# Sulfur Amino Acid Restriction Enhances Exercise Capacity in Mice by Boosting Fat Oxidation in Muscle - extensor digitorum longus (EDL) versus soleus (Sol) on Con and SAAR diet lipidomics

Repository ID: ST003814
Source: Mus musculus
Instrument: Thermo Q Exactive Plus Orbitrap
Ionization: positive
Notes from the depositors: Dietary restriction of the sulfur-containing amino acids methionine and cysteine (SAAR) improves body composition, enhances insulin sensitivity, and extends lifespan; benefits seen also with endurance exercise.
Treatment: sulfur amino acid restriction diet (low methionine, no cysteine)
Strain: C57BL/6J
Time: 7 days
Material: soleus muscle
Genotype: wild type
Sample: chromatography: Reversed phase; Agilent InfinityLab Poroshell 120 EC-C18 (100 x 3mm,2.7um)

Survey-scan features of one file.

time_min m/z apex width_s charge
8.23 627.390 5.0e5 10 -
8.23 626.513 4.8e5 11 -
8.23 364.320 4.7e5 17 -
8.23 722.446 4.7e5 13 1
8.23 461.340 4.4e5 8 1
8.23 568.327 4.1e5 6 -
8.23 426.639 3.2e5 8 -
8.25 312.362 2.0e6 11 1
8.25 458.347 1.9e6 11 1
8.25 297.184 1.5e6 11 -
8.25 704.436 1.1e6 10 1
8.25 265.252 1.0e6 36 1
8.25 255.174 6.5e5 26 -
8.25 611.395 4.2e5 7 -
8.25 463.302 3.8e5 10 -
8.25 366.321 3.7e5 8 -
8.27 554.287 1.5e6 10 1
8.27 291.267 1.1e6 13 1
8.27 702.535 6.2e5 15 1
8.27 324.289 3.8e5 21 -
8.27 430.294 3.6e5 10 -
8.30 580.360 3.0e6 14 1
8.30 380.258 1.7e6 10 1
8.30 546.355 1.0e6 17 1
8.30 370.214 9.4e5 8 1
8.30 316.198 7.3e5 10 -
8.30 355.187 4.7e5 7 -
8.30 452.409 3.3e5 22 -
8.30 431.289 3.0e5 6 -
8.32 297.159 2.4e6 8 1
8.32 441.188 1.5e6 8 1
8.32 730.566 1.5e6 10 1
8.32 269.138 1.1e6 10 -
8.32 504.352 1.0e6 10 -
8.32 420.259 6.6e5 7 -
8.32 724.498 4.8e5 7 -
8.32 461.285 4.5e5 11 -
8.32 594.376 4.4e5 13 -
8.32 918.533 3.9e5 46 -
8.32 532.258 3.9e5 13 -
8.32 492.316 3.7e5 7 -
8.32 343.211 3.7e5 7 -
8.32 335.257 3.0e5 46 -
8.34 267.174 2.3e6 10 1
8.34 658.509 8.5e5 14 1
8.34 528.308 5.7e5 7 -
8.34 466.425 5.4e5 20 -
8.37 991.671 2.0e6 7 1
8.37 399.357 1.5e6 8 1
8.37 571.237 7.3e5 10 -
8.37 534.295 5.2e5 8 -
8.37 496.693 4.1e5 8 -
8.37 397.294 4.0e5 13 -
8.39 414.357 2.6e6 11 1
8.39 297.242 1.8e6 13 1
8.39 414.321 1.1e6 11 1
8.39 314.268 5.7e5 8 -
8.39 538.314 5.6e5 15 -
8.39 419.276 5.1e5 15 -
8.39 500.371 3.5e5 8 -
8.41 333.276 2.5e6 10 1
8.41 285.184 1.5e6 10 1
8.41 476.373 9.5e5 10 1
8.41 287.200 8.5e5 20 -
8.41 275.273 8.3e5 10 -
8.41 410.398 6.7e5 8 -
8.41 356.352 6.3e5 8 -
8.41 293.283 6.2e5 10 -
8.41 473.344 4.5e5 8 -
8.41 449.362 4.1e5 18 -
8.41 315.228 4.1e5 13 -
8.41 386.305 3.8e5 14 -
8.41 409.367 3.2e5 11 -
8.41 412.320 3.2e5 14 -
8.41 637.515 3.2e5 7 -
8.44 430.388 1.3e6 10 1
8.44 622.370 9.5e5 13 1
8.44 475.297 8.9e5 14 1
8.44 490.316 4.6e5 11 -
8.44 270.315 3.4e5 10 -
8.46 369.383 1.7e6 13 1
8.46 606.376 7.9e5 11 1
8.46 291.195 6.3e5 11 -
8.46 400.378 6.1e5 8 -
8.46 632.391 5.4e5 10 1
8.46 777.543 3.3e5 8 2
8.46 716.448 3.1e5 10 -
8.46 308.197 3.1e5 6 -
8.46 402.321 3.0e5 25 -
8.48 445.305 3.1e5 7 -
8.51 570.457 1.6e6 13 1
8.51 426.393 1.1e6 15 1
8.51 370.295 6.3e5 11 -
8.51 429.318 5.8e5 10 -
8.51 407.336 5.1e5 10 -
8.51 440.409 4.6e5 14 -
8.51 624.387 4.3e5 17 -
8.51 608.392 3.3e5 10 -
8.53 363.286 2.3e6 10 1
8.53 363.325 1.7e6 11 1
8.53 336.325 1.0e6 11 1
8.53 403.318 9.3e5 11 1
8.53 383.351 6.9e5 10 1
8.53 646.407 5.7e5 13 1
8.53 341.247 4.8e5 63 -
8.53 755.530 3.4e5 8 -
8.53 627.438 3.3e5 6 1
8.55 313.215 2.4e6 18 1
8.55 468.441 2.0e6 13 1
8.55 454.425 1.4e6 11 1
8.55 480.441 1.1e6 11 1
8.55 398.362 1.1e6 13 1
8.55 706.451 8.2e5 11 1
8.55 482.456 8.1e5 13 1
8.55 305.282 6.4e5 11 1
8.55 330.242 5.6e5 7 -
8.55 540.366 4.2e5 7 -
8.55 733.517 3.5e5 10 2
8.58 269.190 2.4e6 10 1
8.58 544.337 1.4e6 11 1
8.58 313.273 8.9e5 29 -
8.58 440.373 7.5e5 15 1
8.60 271.241 2.8e6 18 1
8.60 372.229 2.5e6 10 1
8.60 526.431 2.0e6 13 1
8.60 406.367 1.7e6 24 1
8.60 283.263 9.9e5 67 -
8.60 400.320 8.9e5 24 1
8.60 482.420 7.4e5 43 1
8.60 346.273 5.6e5 15 -
8.60 345.239 4.3e5 13 -
8.60 564.329 3.4e5 13 -
8.60 462.297 3.2e5 8 -
8.60 315.231 3.1e5 15 -
8.62 380.336 1.7e6 10 -
8.62 265.195 8.7e5 11 -
8.62 385.292 7.0e5 10 -
8.62 465.393 5.2e5 11 -
8.62 310.237 4.8e5 8 -
8.65 363.310 2.1e6 10 1
8.65 253.195 8.7e5 18 1
8.65 453.393 5.3e5 13 -
8.65 496.435 4.8e5 62 -
8.65 689.491 4.8e5 7 2
8.65 433.328 4.2e5 17 -
8.65 760.577 3.9e5 11 -
8.65 490.249 3.7e5 10 -
8.65 552.498 3.6e5 13 -
8.65 375.325 3.6e5 15 -
8.67 329.245 2.8e6 21 1
8.67 325.310 1.0e6 13 1
8.67 451.378 8.4e5 15 1
8.67 538.483 7.1e5 17 1
8.67 333.299 6.5e5 25 -
8.67 510.451 4.7e5 30 1
8.67 411.346 4.3e5 17 -
8.67 356.352 3.5e5 8 -
8.69 480.308 1.0e6 10 1
8.69 690.457 5.2e5 8 1
8.69 667.478 3.7e5 10 2
8.69 372.347 3.1e5 10 -
8.72 482.405 2.3e6 11 1
8.72 480.345 1.7e6 10 1
8.72 416.336 1.6e6 17 1
8.72 253.252 1.6e6 32 -
8.72 482.360 1.4e6 8 1
8.72 394.367 1.2e6 14 1
8.72 344.315 8.4e5 11 -
8.72 380.352 7.8e5 18 1
8.72 498.415 6.1e5 72 1
8.72 716.551 5.3e5 13 1
8.72 437.362 4.8e5 50 -
8.72 273.257 3.6e5 10 -
8.72 334.295 3.6e5 42 -
8.72 327.289 3.4e5 13 -
8.72 428.279 3.4e5 7 -
8.72 645.967 3.2e5 7 -
8.72 570.472 3.1e5 69 -
8.74 299.258 2.2e6 31 1
8.74 650.439 4.5e5 14 1
8.74 587.232 3.2e5 8 -
8.76 439.377 2.0e6 13 1
8.76 510.355 1.9e6 10 1
8.76 456.404 1.4e6 15 1
8.76 461.360 7.1e5 14 1
8.76 336.310 4.4e5 8 -
8.76 623.452 4.0e5 10 -
8.76 886.544 3.2e5 76 1
8.76 884.528 3.1e5 53 1
8.79 319.284 2.2e6 8 1
8.79 341.266 1.1e6 8 -
8.79 672.525 8.2e5 13 1
8.79 962.560 4.7e5 47 -
8.79 285.161 4.2e5 7 -
8.79 556.456 3.3e5 114 -
8.81 393.372 9.9e5 10 1
8.81 902.538 8.4e5 48 1
8.81 293.208 5.9e5 10 -
8.81 375.361 4.7e5 11 -
8.81 450.355 4.4e5 8 -
8.81 433.365 4.2e5 11 -
8.81 369.336 3.1e5 8 -
8.83 352.320 1.8e6 25 1
8.83 334.237 1.6e6 10 1
8.83 395.351 6.8e5 25 -
8.83 293.174 6.4e5 13 -
8.83 672.422 3.8e5 10 -
8.83 443.334 3.5e5 10 -
8.83 548.371 3.4e5 20 -
8.83 601.439 3.0e5 10 2
8.86 350.198 2.7e6 11 -
8.86 438.378 2.1e6 11 -
8.86 631.469 1.0e6 7 1
8.86 384.383 7.3e5 10 -
8.86 407.351 5.6e5 38 1
8.86 377.232 5.1e5 10 -
8.86 526.446 4.6e5 39 1
8.86 952.503 4.0e5 31 1
8.86 463.377 3.1e5 42 -
8.88 438.297 1.9e6 10 1
8.88 385.378 1.1e6 10 1
8.88 664.418 7.8e5 11 1
8.88 388.105 3.8e5 11 -
8.88 276.172 3.2e5 10 -
8.90 323.175 2.7e6 10 1
8.90 322.167 1.4e6 8 1
8.90 628.499 9.6e5 14 1
8.90 391.356 6.7e5 13 1
8.90 447.383 3.4e5 11 -
8.93 409.367 1.4e6 25 1
8.93 337.252 9.8e5 11 1
8.93 355.263 7.5e5 68 1
8.93 285.242 3.6e5 32 -
8.93 593.385 3.3e5 8 -
8.93 377.185 3.3e5 7 -
8.93 680.413 3.3e5 20 -
8.95 333.278 7.0e5 18 1
8.95 337.191 6.8e5 8 -
8.95 704.449 5.1e5 11 1
8.98 251.179 4.8e5 14 -
8.98 696.444 4.3e5 9 -
8.98 447.344 3.3e5 17 -
9.00 323.294 2.5e6 11 1
9.00 584.473 1.2e6 14 1
9.00 340.393 5.7e5 10 1
9.00 311.200 5.0e5 9 -
9.00 265.195 4.4e5 11 -
9.00 624.387 3.6e5 10 -
9.00 920.513 3.5e5 42 1
9.02 442.389 2.1e6 14 1
9.02 313.215 1.3e6 16 1
9.02 394.352 1.3e6 11 1
9.02 251.046 1.2e6 9 -
9.02 690.457 9.2e5 11 1
9.02 259.169 7.2e5 13 -
9.02 377.326 5.9e5 14 -
9.02 337.310 5.9e5 30 -
9.02 338.269 5.5e5 10 -
9.02 512.467 3.6e5 17 -
9.02 399.308 3.4e5 11 -
9.02 580.361 3.3e5 11 -
9.05 421.367 1.7e6 24 1
9.05 704.436 1.0e6 10 1
9.05 315.232 5.8e5 24 -
9.05 343.224 5.3e5 10 1
9.05 298.274 5.1e5 9 -
9.05 774.593 4.1e5 9 1
9.05 438.394 3.3e5 20 -
9.07 608.392 2.5e6 16 1
9.07 357.278 1.0e6 21 1
9.07 508.472 5.9e5 21 1
9.07 512.430 5.4e5 84 1
9.09 540.447 1.6e6 14 1
9.09 464.313 1.5e6 10 1
9.09 277.213 1.4e6 7 1
9.09 426.394 8.0e5 25 1
9.09 255.231 5.4e5 14 -
9.12 604.360 5.9e5 8 -
9.12 654.397 5.4e5 10 1
9.12 730.567 5.1e5 11 1
9.12 822.500 4.0e5 10 1
9.12 355.331 3.1e5 10 -
9.14 325.213 1.4e6 13 1
9.14 402.336 6.5e5 17 1
9.14 393.336 6.3e5 17 1
9.14 341.208 4.8e5 10 -
9.14 337.346 4.0e5 13 -
9.14 348.289 3.7e5 17 -
9.16 324.232 3.7e5 7 -
9.19 362.185 2.5e6 10 1
9.19 333.315 6.8e5 16 1
9.19 804.488 6.7e5 11 1
9.19 379.237 4.0e5 8 -
9.21 263.236 2.5e6 28 1
9.21 420.331 2.3e6 8 1
9.21 425.287 6.3e5 10 -
9.21 427.389 4.8e5 8 -
9.21 644.391 4.4e5 10 -
9.21 694.428 4.2e5 10 -
9.21 791.559 3.7e5 10 2
9.21 562.326 3.4e5 8 -
9.21 328.284 3.1e5 8 -
9.23 566.345 2.2e6 14 1
9.23 496.420 1.8e6 14 1
9.23 686.540 6.4e5 8 -
9.23 280.263 3.6e5 11 -
9.23 413.208 3.3e5 8 -
9.23 282.279 3.1e5 10 -
9.26 315.174 1.3e6 10 1
9.26 363.206 8.0e5 10 1
9.26 389.268 5.9e5 10 -
9.26 769.546 4.8e5 8 2
9.26 337.156 3.3e5 8 -
9.26 920.687 3.1e5 8 -
9.28 259.242 1.7e6 13 -
9.28 269.247 1.6e6 10 1
9.28 452.446 1.4e6 8 1
9.28 398.398 1.3e6 8 1
9.28 697.644 1.1e6 10 1
9.28 650.402 7.7e5 13 1
9.28 403.284 7.7e5 10 -
9.28 337.273 6.9e5 13 -
9.28 355.282 5.9e5 23 -
9.28 634.407 5.1e5 11 1
9.28 660.423 4.5e5 10 1
9.28 345.278 3.5e5 130 -
9.28 440.445 3.3e5 8 -
9.28 740.551 3.2e5 18 -
9.28 253.158 3.1e5 8 -
9.31 299.200 3.1e6 10 1
9.31 370.367 1.5e6 8 1
9.31 295.263 9.6e5 37 1
9.31 747.533 5.1e5 10 2
9.31 379.284 5.0e5 10 -
9.31 335.330 3.4e5 8 -
9.31 790.509 3.3e5 17 -
9.31 426.430 3.3e5 8 -
9.33 300.289 9.8e5 8 -
9.33 253.195 6.0e5 22 -
9.33 674.438 4.8e5 14 -
9.33 876.661 4.4e5 8 1
9.33 321.182 4.2e5 10 -
9.33 304.263 4.0e5 8 -
9.33 652.418 3.9e5 13 -
9.33 554.477 3.7e5 106 -
9.33 712.454 3.6e5 8 -
9.33 311.200 3.4e5 8 -
9.35 739.595 2.0e6 17 1
9.35 405.333 2.0e6 11 1
9.35 267.268 1.1e6 58 -
9.35 365.341 8.7e5 14 1
9.35 642.515 6.8e5 8 1
9.35 425.398 5.1e5 11 -
9.35 347.330 4.8e5 11 -
9.35 816.718 4.1e5 10 1
9.35 775.666 3.8e5 11 1
9.38 452.394 2.0e6 13 1
9.38 550.386 7.5e5 10 1
9.38 504.306 6.3e5 8 -
9.38 725.520 6.1e5 10 2
9.38 696.525 4.5e5 18 1
9.40 510.488 2.2e6 11 1
9.40 440.409 1.8e6 14 1
9.40 496.472 1.1e6 13 1
9.40 522.488 9.0e5 13 1
9.40 468.441 7.3e5 24 -
9.40 257.190 5.1e5 14 -
9.40 832.635 4.8e5 8 1
9.40 377.265 4.0e5 17 -
9.40 582.457 3.2e5 8 -
9.42 341.304 1.4e6 11 -
9.42 253.252 1.4e6 10 1
9.42 524.503 8.7e5 11 1
9.42 277.213 8.2e5 8 -
9.42 445.365 6.5e5 17 1
9.42 703.507 6.2e5 10 2
9.42 405.372 5.1e5 15 -
9.42 725.424 3.1e5 10 -
9.45 720.468 1.5e6 10 1
9.45 465.274 1.2e6 11 1
9.45 608.356 7.6e5 13 1
9.45 524.467 5.4e5 15 1
9.45 518.369 4.5e5 10 -
9.45 351.362 3.4e5 10 -
9.47 283.205 2.8e6 11 1
9.47 681.494 7.3e5 10 2
9.47 598.489 6.9e5 10 1
9.47 435.383 4.5e5 17 -
9.47 580.530 4.4e5 24 -
9.47 437.398 4.4e5 27 -
9.47 453.393 4.2e5 14 -
9.47 495.441 3.8e5 14 -
9.47 724.410 3.5e5 8 -
9.47 488.269 3.2e5 8 -
9.49 674.462 2.8e6 10 1
9.49 788.609 5.4e5 11 1
9.49 652.499 4.7e5 20 1
9.49 632.392 3.1e5 10 -
9.52 637.305 1.7e6 8 1
9.52 654.332 1.6e6 8 1
